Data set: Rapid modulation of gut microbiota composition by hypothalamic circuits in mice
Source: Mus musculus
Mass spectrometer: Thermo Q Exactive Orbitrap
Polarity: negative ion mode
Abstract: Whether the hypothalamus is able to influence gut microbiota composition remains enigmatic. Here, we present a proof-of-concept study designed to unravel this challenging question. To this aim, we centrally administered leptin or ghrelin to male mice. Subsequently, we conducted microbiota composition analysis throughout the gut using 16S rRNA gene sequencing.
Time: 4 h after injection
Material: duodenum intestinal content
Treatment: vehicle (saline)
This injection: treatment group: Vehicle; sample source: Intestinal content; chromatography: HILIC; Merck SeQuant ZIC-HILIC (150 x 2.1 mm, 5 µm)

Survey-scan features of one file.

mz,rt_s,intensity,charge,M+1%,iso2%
205.0360,626,1.3e5,-,-,-
222.0271,626,1.3e5,-,-,-
187.0986,626,1.2e5,-,-,-
172.0989,626,1.2e5,-,-,-
113.9903,626,1.2e5,-,-,-
446.2259,626,1.1e5,-,-,-
178.0520,626,1.1e5,-,-,-
144.0678,626,1.0e5,-,-,-
253.0142,626,1.0e5,-,-,-
180.0169,626,9.8e4,-,-,-
146.9672,626,9.5e4,-,-,-
125.0005,626,9.3e4,-,-,-
150.0407,626,8.9e4,-,-,-
144.0314,626,8.6e4,-,-,-
218.1038,626,8.6e4,-,-,-
138.0209,626,8.5e4,-,-,-
168.9821,626,7.6e4,-,-,-
100.9345,626,7.3e4,-,-,-
132.0315,626,6.9e4,-,-,-
210.9322,626,6.8e4,-,-,-
122.0096,626,6.8e4,-,-,-
236.0779,626,6.7e4,-,-,-
223.9006,626,6.5e4,-,-,-
192.0676,626,6.4e4,-,-,-
185.0576,626,6.1e4,-,-,-
140.0366,626,5.8e4,-,-,-
162.0239,626,5.3e4,-,-,-
109.0420,626,5.1e4,-,-,-
158.0582,626,5.0e4,-,-,-
176.0938,626,4.9e4,-,-,-
281.2486,626,4.7e4,-,-,-
204.0671,626,4.4e4,-,-,-
147.0332,626,4.4e4,-,-,-
85.0299,626,4.3e4,-,-,-
73.9707,626,3.9e4,-,-,-
213.1249,626,3.8e4,-,-,-
156.0315,626,3.2e4,-,-,-
309.0585,629,9.4e5,-,-,-
288.1563,629,7.8e5,-,-,-
301.1517,629,1.3e5,-,-,-
351.1527,629,1.3e5,-,-,-
171.0787,629,8.9e4,-,-,-
245.9473,629,8.4e4,-,-,-
127.0050,629,4.9e4,-,-,-
124.0416,629,4.9e4,-,-,-
143.9532,629,4.3e4,-,-,-
205.0659,632,5.3e5,-,-,-
91.0281,632,3.7e5,-,-,-
346.1622,632,1.5e5,-,-,-
315.1676,632,1.5e5,-,-,-
147.0309,632,1.3e5,-,-,-
125.0369,632,1.1e5,-,-,-
235.9265,632,1.0e5,-,-,-
217.0657,632,9.8e4,-,-,-
310.1178,632,8.4e4,-,-,-
355.2357,632,7.2e4,-,-,-
467.3013,632,6.8e4,-,-,-
373.1734,632,6.6e4,-,-,-
325.2387,632,6.0e4,-,-,-
248.0778,632,5.7e4,-,-,-
614.3179,632,5.6e4,-,-,-
453.2860,632,5.4e4,-,-,-
137.0369,632,4.7e4,-,-,-
131.0475,632,4.5e4,-,-,-
400.2793,632,4.0e4,-,-,-
258.1457,635,4.7e5,-,-,-
277.0864,635,4.2e5,-,-,-
274.1406,635,3.7e5,-,-,-
244.1303,635,3.0e5,-,-,-
430.2309,635,2.1e5,-,-,-
329.1833,635,1.7e5,-,-,-
142.0521,635,1.4e5,-,-,-
387.1889,635,1.3e5,-,-,-
92.9755,635,9.3e4,-,-,-
243.0624,635,7.1e4,-,-,-
156.0676,635,5.5e4,-,-,-
295.2280,635,4.5e4,-,-,-
269.0882,635,4.4e4,-,-,-
152.0306,635,4.4e4,-,-,-
174.9086,638,9.1e5,-,-,-
176.9060,638,3.7e5,-,-,-
141.0319,638,5.8e4,-,-,-
290.1143,638,5.6e4,-,-,-
94.0121,638,5.1e4,-,-,-
90.9807,642,3.8e5,-,-,-
290.0647,642,2.8e5,-,-,-
91.0143,642,1.4e5,-,-,-
203.1043,645,1.8e5,-,-,-
128.9534,648,2.9e5,-,-,-
185.0939,648,1.4e5,-,-,-
632.7290,651,7.4e5,-,-,-
118.9320,651,5.0e5,-,-,-
634.7279,651,4.0e5,-,-,-
172.9866,651,3.4e5,-,-,-
716.6904,651,2.8e5,-,-,-
120.9291,651,1.6e5,-,-,-
280.9080,651,1.5e5,-,-,-
145.9509,651,1.2e5,-,-,-
286.8533,651,1.1e5,-,-,-
196.9478,651,8.9e4,-,-,-
132.9630,651,8.7e4,-,-,-
461.8508,654,5.9e5,-,-,-
128.9999,654,2.7e5,-,-,-
84.9697,654,1.1e5,-,-,-
128.9702,654,1.1e5,-,-,-
128.9230,654,9.8e4,-,-,-
293.9276,658,8.3e5,-,-,-
91.9910,658,1.5e5,-,-,-
91.0184,658,6.0e4,-,-,-
191.9957,661,3.7e5,-,-,-
124.0161,661,2.6e5,-,-,-
430.2309,664,7.2e5,-,-,-
207.0517,664,2.0e5,-,-,-
127.0162,664,9.9e4,-,-,-
176.0938,664,6.8e4,-,-,-
138.0209,664,6.1e4,-,-,-
192.0345,667,8.1e5,-,-,-
225.0621,667,8.0e5,-,-,-
140.9874,667,7.9e5,-,-,-
163.0259,667,5.6e5,-,-,-
220.0831,667,5.6e5,-,-,-
345.1780,667,4.7e5,-,-,-
331.1625,667,4.4e5,-,-,-
128.9343,667,4.3e5,-,-,-
686.1438,667,4.3e5,-,-,-
218.9640,667,2.3e5,-,-,-
160.0449,667,1.6e5,-,-,-
172.9588,667,1.6e5,-,-,-
372.1893,667,1.1e5,-,-,-
152.9969,667,1.1e5,-,-,-
98.9500,667,1.0e5,-,-,-
213.1251,667,9.3e4,-,-,-
130.9313,667,8.4e4,-,-,-
159.0674,667,8.0e4,-,-,-
99.0096,667,8.0e4,-,-,-
109.0420,667,5.5e4,-,-,-
237.0884,670,8.8e5,-,-,-
126.9373,670,7.5e5,-,-,-
105.0205,670,7.4e5,-,-,-
122.0594,670,4.5e5,-,-,-
165.0415,670,3.2e5,-,-,-
177.0349,670,2.8e5,-,-,-
77.0288,670,2.5e5,-,-,-
164.0575,670,2.5e5,-,-,-
82.9546,670,2.4e5,-,-,-
416.2154,670,2.1e5,-,-,-
171.0787,670,2.0e5,-,-,-
260.1249,670,2.0e5,-,-,-
302.0471,670,1.9e5,-,-,-
514.2837,670,1.8e5,-,-,-
190.0190,670,1.7e5,-,-,-
301.1519,670,1.4e5,-,-,-
83.0256,670,1.2e5,-,-,-
169.0516,670,1.1e5,-,-,-
112.0417,670,1.1e5,-,-,-
73.0297,670,5.6e4,-,-,-
112.0529,673,6.3e5,-,-,-
68.9958,673,3.8e5,-,-,-
196.0552,673,7.9e4,-,-,-
146.9398,673,7.0e4,-,-,-
162.0572,673,5.0e4,-,-,-
115.0414,673,4.7e4,-,-,-
214.0243,676,7.6e5,-,-,-
115.0049,676,6.2e5,-,-,-
78.9583,676,1.3e5,-,-,-
187.0986,676,5.4e4,-,-,-
132.9742,676,5.1e4,-,-,-
248.0779,676,4.1e4,-,-,-
173.0940,680,2.5e5,-,-,-
230.1150,680,1.0e5,-,-,-
222.9783,683,8.1e5,-,-,-
173.9817,683,2.0e5,-,-,-
144.0678,683,1.2e5,-,-,-
361.1735,683,8.4e4,-,-,-
304.2362,683,4.3e4,-,-,-
187.1097,686,8.0e5,-,-,-
245.9843,686,6.0e5,-,-,-
203.1043,686,5.4e5,-,-,-
176.0008,686,5.2e5,-,-,-
68.9958,686,3.2e5,-,-,-
86.0001,686,2.8e5,-,-,-
133.0209,686,1.9e5,-,-,-
63.9624,686,1.7e5,-,-,-
232.9316,686,1.5e5,-,-,-
182.9973,686,1.3e5,-,-,-
308.0989,686,1.1e5,-,-,-
64.9703,686,7.8e4,-,-,-
325.2389,686,6.9e4,-,-,-
229.1561,686,5.6e4,-,-,-
227.1407,686,5.6e4,-,-,-
156.0677,686,5.4e4,-,-,-
255.2328,686,5.1e4,-,-,-
115.0050,689,7.3e5,-,-,-
273.0202,689,2.6e5,-,-,-
190.9294,689,1.8e5,-,-,-
174.0999,689,8.7e4,-,-,-
133.0569,689,4.8e4,-,-,-
252.0548,692,7.1e5,-,-,-
295.2277,692,5.1e4,-,-,-
222.0272,692,4.8e4,-,-,-
